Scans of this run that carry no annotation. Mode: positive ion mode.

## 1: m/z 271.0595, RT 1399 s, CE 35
254.1641 (5)
253.0873 (34)
252.1878 (29)
243.0485 (9)
242.2557 (6)
239.1350 (5)
229.8775 (8)
228.9996 (26)
225.1430 (13)
224.2567 (9)
215.2063 (4)
211.0033 (10)
202.9778 (42)
169.0683 (4)
163.1244 (5)
153.9999 (6)
153.0389 (100)
147.0879 (9)
144.9463 (7)
120.9304 (6)
119.0636 (7)
90.9208 (4)

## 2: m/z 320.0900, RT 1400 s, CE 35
302.0954 (2)
190.9636 (100)
178.9870 (42)
178.0210 (4)
161.9895 (7)

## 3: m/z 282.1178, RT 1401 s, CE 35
266.0213 (88)
264.1341 (100)
263.1771 (31)
254.1679 (16)
250.0814 (14)
246.2840 (16)
245.1942 (23)
237.2928 (43)
235.9618 (75)
234.8431 (12)
234.2234 (11)
222.1833 (13)
218.1188 (12)
208.0760 (16)
199.9700 (97)
189.0843 (17)
180.9987 (15)
173.8595 (24)
170.1450 (12)
160.9512 (12)
150.1242 (32)
137.1570 (13)

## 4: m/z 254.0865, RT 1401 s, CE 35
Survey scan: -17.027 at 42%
245.0191 (2)
236.8796 (100)
236.0966 (52)
226.2418 (2)
224.0086 (3)
218.9014 (72)
217.9749 (15)
213.1002 (3)
212.0744 (3)
211.0702 (3)
210.1401 (35)
208.1398 (8)
206.1249 (11)
200.2204 (2)
196.8777 (3)
194.0228 (5)
176.1079 (12)
168.8656 (2)
161.8363 (3)
150.9821 (5)
146.0770 (5)
140.0520 (3)

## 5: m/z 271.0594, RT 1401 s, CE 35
262.9553 (4)
253.0830 (38)
252.0929 (19)
243.1176 (23)
242.0953 (7)
234.7876 (5)
230.1904 (6)
229.0744 (29)
227.2609 (6)
226.0849 (5)
224.8768 (18)
211.1273 (5)
203.1497 (45)
197.0464 (4)
179.1257 (5)
173.1232 (5)
163.1360 (6)
152.8980 (100)
147.1304 (4)
145.0150 (10)
120.9056 (8)
119.0402 (15)

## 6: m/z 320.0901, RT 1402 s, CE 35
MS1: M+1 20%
191.0046 (100)
179.0141 (43)
177.9892 (3)
173.9219 (2)
161.9915 (6)

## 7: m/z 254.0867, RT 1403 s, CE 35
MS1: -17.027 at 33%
226.0783 (4)
218.8999 (100)
218.1170 (25)
212.9917 (3)
211.0720 (3)
210.0379 (28)
209.1502 (3)
208.1914 (7)
205.9451 (9)
200.8670 (2)
197.1465 (4)
194.1034 (6)
190.0591 (2)
188.1362 (3)
178.9716 (3)
176.0763 (14)
164.0258 (3)
161.9339 (2)
151.1843 (3)
150.0017 (4)
145.9299 (3)
140.1492 (5)

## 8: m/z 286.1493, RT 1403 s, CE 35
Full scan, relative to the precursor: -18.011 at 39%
272.0739 (6)
271.0739 (16)
269.0150 (100)
268.0561 (47)
258.1122 (9)
250.9463 (6)
244.8648 (6)
243.1229 (4)
241.9726 (7)
240.1194 (11)
239.1950 (4)
225.0925 (9)
215.1180 (4)
212.9667 (6)
210.0280 (5)
197.9786 (4)
179.9109 (4)
174.8733 (4)
170.0399 (4)
147.0287 (9)
123.8695 (57)
106.8451 (5)

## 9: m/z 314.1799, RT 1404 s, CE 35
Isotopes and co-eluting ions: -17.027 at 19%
300.0369 (26)
297.0659 (35)
296.2197 (100)
286.9268 (6)
286.0653 (18)
283.2312 (5)
279.0609 (57)
278.1846 (37)
273.2084 (3)
268.9099 (45)
268.2994 (22)
258.0427 (5)
255.2475 (6)
227.1426 (3)
225.0721 (3)
222.9248 (5)
168.7908 (3)
152.1162 (3)
134.9622 (64)
131.9959 (25)
120.8764 (4)
106.9588 (63)

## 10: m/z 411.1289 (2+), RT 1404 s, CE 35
393.2673 (100)
383.2052 (8)
381.0353 (21)
367.9781 (8)
366.7258 (9)
365.1136 (31)
352.1375 (25)
349.2684 (96)
347.3398 (16)
337.3510 (14)
336.1440 (24)
291.1353 (8)
282.0350 (17)
281.0422 (40)
263.1130 (9)
250.2487 (14)
249.2507 (52)
245.2467 (19)
233.1412 (51)
231.0939 (9)
145.1342 (10)
132.2137 (11)

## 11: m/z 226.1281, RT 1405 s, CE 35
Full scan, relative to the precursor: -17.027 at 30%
209.9984 (3)
208.9292 (100)
208.2314 (32)
180.0037 (4)
163.0561 (10)

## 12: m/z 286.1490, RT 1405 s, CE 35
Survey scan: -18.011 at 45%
271.1207 (5)
268.9352 (100)
268.1949 (25)
267.1454 (4)
258.1777 (3)
245.2262 (7)
243.2115 (6)
242.1855 (3)
240.0540 (8)
239.0368 (3)
226.0151 (4)
225.1994 (3)
211.0186 (3)
196.0582 (3)
189.9797 (3)
188.9947 (3)
175.0453 (5)
171.1197 (3)
165.8239 (3)
155.1259 (5)
123.9269 (22)
107.0160 (17)

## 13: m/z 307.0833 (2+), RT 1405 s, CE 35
538.2632 (14)
485.1858 (4)
484.1306 (71)
466.2348 (2)
409.1721 (13)
381.1650 (7)
356.1063 (3)
355.0822 (100)
299.1938 (5)
298.5543 (79)
275.5604 (48)
269.6074 (32)
242.7277 (30)
230.9917 (3)
178.9723 (2)
129.9618 (100)

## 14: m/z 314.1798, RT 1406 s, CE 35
300.1273 (22)
298.9916 (5)
296.9865 (55)
296.1508 (100)
286.3037 (4)
285.2713 (6)
279.0132 (40)
273.2367 (3)
271.2277 (8)
269.0562 (86)
268.0195 (10)
254.0992 (5)
236.0910 (5)
214.0855 (4)
197.7828 (3)
182.8668 (4)
174.8510 (3)
151.9705 (3)
134.9866 (42)
132.0420 (17)
117.1404 (6)
107.0107 (52)

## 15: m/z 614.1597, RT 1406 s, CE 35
596.1971 (26)
539.1667 (3)
485.1218 (100)
484.1249 (29)
467.2803 (4)
356.0641 (50)
355.0711 (43)

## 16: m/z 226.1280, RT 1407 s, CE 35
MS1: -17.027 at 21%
208.9195 (100)
208.2536 (57)
198.1301 (2)
181.0681 (3)
180.1335 (5)
162.8052 (12)

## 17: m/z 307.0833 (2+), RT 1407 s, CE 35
538.2550 (16)
485.1667 (2)
484.0605 (69)
466.1630 (5)
409.1125 (14)
380.9443 (9)
356.1749 (4)
355.1540 (100)
298.5875 (93)
289.1731 (4)
276.1515 (3)
275.5245 (44)
269.6191 (37)
260.7280 (4)
242.6580 (37)
230.9987 (3)
178.9767 (2)
176.0457 (2)
161.9015 (2)
129.9379 (89)

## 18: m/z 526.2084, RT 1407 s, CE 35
509.2601 (52)
507.9546 (51)
490.0651 (20)
482.0577 (31)
480.2661 (15)
466.8940 (25)
454.0635 (18)
424.7178 (19)
424.0093 (31)
410.7402 (53)
408.1396 (38)
406.1464 (31)
365.0820 (100)
351.0661 (29)
345.1873 (36)
315.9324 (20)
198.0336 (17)
184.8075 (45)
182.1434 (39)

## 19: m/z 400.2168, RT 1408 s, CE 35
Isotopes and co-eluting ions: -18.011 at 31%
385.0609 (3)
382.1851 (3)
269.0347 (10)
136.0234 (4)
131.9472 (100)

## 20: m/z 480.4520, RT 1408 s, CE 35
461.9564 (100)
450.0890 (29)
444.0298 (49)
435.8356 (82)
422.6837 (18)
421.3120 (18)
392.9925 (22)
383.2388 (27)
361.0992 (21)
353.2529 (16)
344.2130 (22)
336.0488 (17)
324.3818 (15)
319.0004 (26)
318.2721 (79)
317.1933 (28)
304.6865 (26)
298.9911 (29)
290.7941 (15)
269.1595 (21)
228.2001 (19)
178.9092 (20)

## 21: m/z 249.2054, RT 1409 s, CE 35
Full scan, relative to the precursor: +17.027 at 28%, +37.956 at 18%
230.9054 (31)
221.1520 (3)
207.1243 (3)
202.8557 (3)
193.0511 (2)
191.1179 (2)
175.0202 (7)
172.9190 (100)
116.8761 (14)
114.8576 (40)
100.8672 (7)

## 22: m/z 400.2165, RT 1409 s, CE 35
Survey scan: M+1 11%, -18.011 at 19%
382.9730 (3)
353.9666 (2)
269.0420 (9)
268.0466 (4)
132.0113 (100)

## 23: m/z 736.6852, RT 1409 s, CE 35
650.5547 (100)
638.8786 (59)
614.9422 (56)
602.3559 (45)
600.2063 (19)
417.2304 (51)
408.4714 (39)

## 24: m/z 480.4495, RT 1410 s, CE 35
462.9443 (36)
462.1363 (100)
444.1021 (43)
437.1653 (10)
433.8294 (45)
423.0703 (32)
420.9756 (11)
382.0884 (12)
376.9703 (11)
365.2743 (22)
349.9756 (15)
348.2418 (30)
333.1989 (14)
318.1242 (79)
307.0623 (20)
304.9821 (23)
291.2258 (22)
281.8845 (10)
227.9876 (19)
184.1478 (15)
182.0047 (20)
179.1332 (14)

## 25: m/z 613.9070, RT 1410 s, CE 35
596.2182 (7)
595.2300 (22)
538.2076 (2)
485.2023 (15)
484.1495 (100)
466.0913 (5)
409.0687 (4)
356.1491 (11)
355.1425 (72)

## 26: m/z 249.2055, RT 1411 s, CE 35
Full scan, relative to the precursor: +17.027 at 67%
231.0036 (23)
221.0824 (3)
213.0555 (2)
207.1640 (2)
202.8571 (7)
193.1520 (4)
189.0641 (3)
175.0148 (6)
172.9994 (100)
116.9538 (12)
114.9124 (30)
100.8691 (6)

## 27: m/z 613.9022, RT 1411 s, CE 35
596.2542 (5)
595.1619 (16)
485.2439 (13)
484.1312 (100)
466.2400 (3)
409.1894 (4)
356.1794 (11)
355.0112 (60)

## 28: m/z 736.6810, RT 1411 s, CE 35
400.9543 (100)

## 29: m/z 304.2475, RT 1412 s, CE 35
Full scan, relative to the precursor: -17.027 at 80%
294.7625 (4)
287.0055 (43)
286.2503 (100)
268.0964 (8)
262.9887 (6)
257.9989 (13)
254.9888 (4)
244.2704 (4)
198.8495 (3)
197.9041 (3)
196.0961 (2)
172.0006 (30)
142.1305 (5)

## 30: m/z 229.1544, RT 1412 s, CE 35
212.1259 (2)
211.0655 (18)
193.1095 (3)
170.0617 (10)
169.0099 (3)
146.9427 (5)
141.9955 (100)
129.0125 (3)
126.0164 (2)
123.9855 (7)
113.9870 (3)

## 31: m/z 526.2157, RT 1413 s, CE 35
508.1891 (78)
484.9091 (65)
408.0690 (46)
397.4868 (61)
393.4047 (68)
364.0021 (92)
360.2372 (43)
347.1409 (58)
345.7534 (88)
322.0533 (23)
320.2040 (45)
312.1069 (32)
251.0538 (100)

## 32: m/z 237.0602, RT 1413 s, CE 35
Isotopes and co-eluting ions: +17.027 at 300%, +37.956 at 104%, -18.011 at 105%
221.0684 (27)
219.9298 (44)
219.0500 (91)
209.1549 (34)
207.0692 (4)
195.9692 (4)
195.1806 (10)
193.0038 (13)
192.0823 (100)
190.2387 (13)
189.1209 (4)
180.1975 (10)
179.1026 (8)
177.0307 (8)
173.0548 (4)
167.0775 (14)
166.0955 (60)
150.8994 (6)
149.1516 (4)
146.0519 (56)
131.0159 (4)
97.0576 (4)

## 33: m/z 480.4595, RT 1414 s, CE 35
462.1189 (79)
445.2303 (34)
444.1722 (33)
433.9059 (52)
433.2038 (31)
421.1801 (31)
420.2657 (90)
385.4064 (51)
382.0612 (100)
363.1188 (65)
348.2285 (42)
347.0724 (51)
323.1026 (73)
318.2864 (48)
310.7890 (40)
308.8705 (87)
307.0189 (62)
305.1748 (33)
291.0826 (51)
277.0773 (42)
197.0340 (50)
178.9761 (46)

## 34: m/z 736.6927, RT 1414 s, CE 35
719.6245 (98)
638.2661 (71)
549.0591 (100)
461.9729 (84)
401.0929 (32)
347.9161 (43)

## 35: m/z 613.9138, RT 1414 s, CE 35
596.3099 (5)
595.1689 (16)
538.1360 (2)
485.2252 (21)
484.1248 (100)
466.1483 (4)
409.0703 (2)
356.1022 (13)
355.1074 (62)

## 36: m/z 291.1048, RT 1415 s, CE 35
274.9339 (6)
273.1496 (44)
255.2976 (12)
249.1152 (13)
245.2069 (9)
233.2428 (4)
232.0313 (4)
231.2238 (6)
230.0431 (7)
217.1000 (5)
208.0552 (3)
201.0907 (4)
195.2277 (4)
192.9820 (4)
189.0741 (12)
184.9458 (24)
179.0162 (4)
177.0175 (3)
175.1427 (5)
153.0426 (7)
150.9027 (3)
129.0260 (100)

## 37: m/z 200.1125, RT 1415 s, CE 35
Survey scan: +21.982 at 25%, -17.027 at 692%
182.9812 (35)
182.0083 (100)
176.8250 (4)
172.1150 (12)
164.0825 (17)
158.9418 (30)
158.0315 (9)
153.9906 (21)
152.0182 (16)
146.0489 (5)
140.1100 (6)
137.9929 (6)
135.8893 (15)
127.9399 (9)
126.0605 (9)
122.0025 (11)
116.1443 (4)
110.0707 (6)
99.8989 (6)
97.9501 (7)
84.0031 (4)
83.0135 (6)

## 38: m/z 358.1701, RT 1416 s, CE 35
340.1549 (12)
329.2035 (3)
298.1681 (3)
267.1142 (2)
253.1880 (3)
196.1275 (100)
178.1107 (67)
164.0889 (3)
160.0869 (7)
150.1216 (3)
148.1245 (9)
132.0369 (3)
130.0961 (2)

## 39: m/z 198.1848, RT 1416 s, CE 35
181.0910 (19)
180.0178 (79)
163.0500 (13)
156.1078 (14)
151.9905 (14)
128.1115 (33)
121.0173 (54)
113.9839 (34)
111.0775 (49)
106.9541 (58)
100.0252 (33)
96.9435 (93)
94.9309 (65)
92.9933 (47)
85.9971 (22)
82.9937 (100)
80.9184 (44)
78.9443 (27)
71.9830 (21)
70.9575 (17)
68.9918 (38)
67.0003 (20)

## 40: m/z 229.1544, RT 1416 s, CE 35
211.0375 (21)
193.0262 (2)
182.9986 (2)
169.9245 (11)
146.9055 (6)
141.9946 (100)
129.0390 (4)
126.0193 (3)
124.0224 (7)
113.9467 (4)
69.8912 (15)

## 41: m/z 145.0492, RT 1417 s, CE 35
126.9328 (100)
98.9375 (24)

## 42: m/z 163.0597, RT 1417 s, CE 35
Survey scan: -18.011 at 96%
145.0316 (84)
134.9032 (51)
131.0252 (4)
126.8833 (16)
121.9151 (4)
121.0357 (21)
116.9167 (100)
115.0614 (6)
108.8991 (4)
107.0161 (52)
103.0467 (10)
98.9496 (3)
96.9734 (2)
88.9729 (6)
84.9070 (10)

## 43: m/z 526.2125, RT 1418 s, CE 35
507.3708 (16)
465.0397 (29)
447.9601 (45)
440.0565 (20)
427.8567 (38)
407.7207 (30)
378.2819 (42)
373.8449 (21)
367.1780 (100)
364.4166 (94)
363.1196 (58)
351.1245 (36)
343.7583 (19)
341.0164 (21)
322.1438 (22)
294.2986 (19)
289.9618 (64)
182.0298 (35)

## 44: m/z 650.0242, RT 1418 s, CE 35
613.2903 (100)
484.4266 (49)
445.7364 (54)
355.2803 (33)
347.1998 (24)
322.1284 (47)
321.0677 (59)

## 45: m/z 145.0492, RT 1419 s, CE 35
126.8867 (100)
98.9165 (25)

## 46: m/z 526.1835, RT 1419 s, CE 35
508.2841 (14)
507.5998 (12)
502.4265 (100)
482.2239 (20)
463.8662 (7)
435.9471 (20)
400.2205 (23)
393.8909 (10)
382.0635 (7)
379.1381 (8)
364.2617 (8)
300.1706 (7)
294.0487 (9)
201.9490 (14)

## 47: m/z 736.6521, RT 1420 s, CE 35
638.2248 (100)
598.9184 (71)
533.3531 (52)
396.0800 (69)
360.1909 (41)

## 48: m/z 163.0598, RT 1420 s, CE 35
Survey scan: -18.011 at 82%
144.9200 (83)
134.9993 (49)
130.8852 (2)
126.9970 (17)
122.1520 (4)
120.9512 (18)
116.9581 (100)
114.9855 (15)
108.9913 (4)
106.9758 (71)
104.9461 (5)
102.9781 (13)
101.0303 (5)
96.8963 (2)
90.9482 (6)
88.9505 (23)
85.0139 (7)

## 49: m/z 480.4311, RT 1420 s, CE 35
462.0949 (100)
445.0113 (11)
444.3115 (58)
437.2119 (24)
434.2674 (32)
420.7467 (32)
382.2192 (19)
376.2544 (13)
349.8415 (18)
348.2534 (58)
340.8085 (62)
334.0724 (14)
322.9262 (12)
318.1445 (82)
309.0530 (25)
306.8656 (57)
269.0302 (19)
252.1530 (21)
251.0092 (17)
204.1999 (13)
184.0654 (19)
146.9982 (21)

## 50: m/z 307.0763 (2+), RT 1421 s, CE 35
538.2535 (15)
485.3524 (2)
484.2151 (63)
483.5846 (6)
409.0553 (13)
381.0551 (8)
356.0606 (3)
355.1313 (100)
298.5201 (84)
289.1185 (6)
276.1502 (4)
275.5070 (47)
270.2159 (3)
269.5896 (29)
260.5233 (2)
242.6512 (33)
178.8532 (3)
164.0683 (7)
129.9157 (89)

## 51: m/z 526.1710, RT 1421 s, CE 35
509.2293 (37)
480.1666 (55)
467.2195 (29)
454.4758 (89)
436.3065 (40)
364.1290 (95)
352.1713 (58)
343.9365 (58)
334.0527 (94)
328.1757 (40)
322.1450 (58)
300.2023 (100)
196.8913 (46)
184.1128 (48)
178.7919 (34)

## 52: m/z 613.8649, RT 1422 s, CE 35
596.3977 (3)
595.2238 (21)
538.1932 (3)
485.1250 (15)
484.0941 (100)
466.0920 (3)
409.0475 (4)
356.2485 (3)
355.0315 (66)

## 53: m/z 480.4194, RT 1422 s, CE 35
463.9332 (40)
462.8911 (24)
462.1964 (90)
437.4034 (24)
436.1321 (17)
426.4380 (11)
422.1412 (9)
420.0691 (15)
404.8079 (18)
382.1492 (12)
360.3218 (9)
358.0057 (18)
351.2163 (10)
348.1006 (23)
319.0497 (15)
318.1319 (100)
306.8364 (14)
304.9915 (14)
303.0427 (23)
295.2524 (12)
212.1005 (10)
197.0274 (26)

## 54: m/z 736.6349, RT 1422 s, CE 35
718.0005 (28)
702.5480 (70)
637.8704 (70)
604.3593 (56)
602.2017 (41)
588.7562 (34)
567.9824 (54)
555.0445 (27)
548.0959 (57)
412.3016 (100)

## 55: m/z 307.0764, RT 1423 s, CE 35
299.2362 (2)
289.1506 (7)
288.0643 (3)
260.9308 (6)
242.7595 (29)
230.9782 (3)
179.1245 (3)
175.8933 (5)
164.0585 (9)
144.1510 (3)
129.9678 (100)

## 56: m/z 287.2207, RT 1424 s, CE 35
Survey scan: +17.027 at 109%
280.7485 (16)
271.0558 (24)
270.0659 (23)
269.1642 (81)
259.1020 (11)
254.8481 (16)
250.9720 (12)
242.9270 (28)
241.0875 (15)
226.8554 (8)
224.9360 (79)
222.8925 (17)
214.9771 (11)
213.2330 (11)
203.9964 (8)
203.1252 (100)
201.8916 (15)
200.9176 (16)
186.9703 (9)
174.9601 (17)
124.9205 (15)
110.8607 (13)

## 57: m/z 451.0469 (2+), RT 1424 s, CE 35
433.0574 (100)
415.2182 (10)
406.8178 (21)
405.8829 (20)
392.2533 (11)
391.0368 (76)
376.1967 (8)
367.1638 (11)
331.0361 (8)
317.1406 (13)
309.0585 (10)
289.1392 (24)
274.0503 (10)
270.8391 (9)
258.9121 (9)
247.4022 (9)
244.9435 (21)
204.0835 (10)
183.1910 (12)
182.0787 (40)
168.9401 (8)
164.9619 (8)

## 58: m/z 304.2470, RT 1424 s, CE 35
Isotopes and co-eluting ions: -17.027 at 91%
295.3192 (3)
286.9609 (58)
286.0769 (100)
275.8575 (6)
272.1485 (6)
269.1980 (2)
267.9676 (6)
262.9136 (11)
260.0347 (4)
258.0959 (9)
256.9836 (5)
256.0537 (2)
245.0958 (8)
234.0578 (5)
215.2641 (4)
212.2339 (3)
204.1398 (4)
199.1479 (3)
187.1727 (3)
171.9078 (19)
142.0525 (40)
132.0655 (4)

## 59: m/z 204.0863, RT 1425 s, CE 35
188.8685 (3)
187.0337 (19)
185.9896 (60)
180.8972 (11)
167.9214 (75)
162.9818 (43)
158.0384 (100)
156.0755 (21)
150.0771 (8)
144.9430 (51)
144.0455 (29)
138.0328 (18)
134.0798 (30)
127.0130 (8)
126.0210 (41)
113.9948 (50)
110.0033 (4)
96.9316 (3)
95.9895 (14)
83.9901 (6)
71.0088 (4)
59.8955 (68)

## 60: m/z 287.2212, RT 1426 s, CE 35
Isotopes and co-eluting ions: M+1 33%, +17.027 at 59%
278.2751 (24)
270.9127 (18)
270.0621 (70)
268.9907 (66)
258.0557 (18)
246.0837 (16)
242.8375 (16)
241.1096 (45)
227.0455 (13)
224.9763 (100)
222.9583 (49)
217.0648 (21)
215.0981 (15)
203.0830 (91)
201.0430 (15)
187.0197 (31)
174.9131 (18)
155.1024 (13)
124.9054 (17)
124.0068 (21)
110.9955 (10)
98.9710 (12)

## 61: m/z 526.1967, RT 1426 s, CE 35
508.1257 (47)
507.4836 (100)
498.2277 (35)
490.1016 (24)
482.5457 (79)
421.8166 (30)
393.2974 (23)
387.2885 (62)
379.1243 (66)
364.9839 (41)
363.1072 (43)
353.1029 (32)
321.9257 (66)
300.1793 (73)
249.2088 (26)
181.9524 (28)

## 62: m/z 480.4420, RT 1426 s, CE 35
462.1973 (100)
444.3405 (7)
433.7255 (11)
421.2198 (12)
388.2432 (10)
384.0241 (6)
383.2136 (29)
374.0136 (16)
372.8289 (5)
347.9060 (14)
334.2648 (14)
332.1461 (7)
318.0937 (24)
306.9493 (31)
304.9272 (9)
303.0948 (7)
282.9245 (13)
268.1687 (35)
240.0519 (10)
229.9966 (15)
197.0089 (9)
196.2225 (8)

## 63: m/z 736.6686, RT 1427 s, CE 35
718.4723 (100)
677.0296 (83)
638.8653 (26)
558.1014 (31)
506.8087 (45)
484.0013 (70)
266.1292 (33)

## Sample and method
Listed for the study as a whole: Petroselinum crispum, blank sample
Acquired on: LTQ-FT (Thermo Fisher Scientific)
Sample: tissue: shoot; organism: Petroselinum crispum; cultivar: Paramount; treatment: greenhouse grown
Title: LC-MS analysis of parsley
Accession: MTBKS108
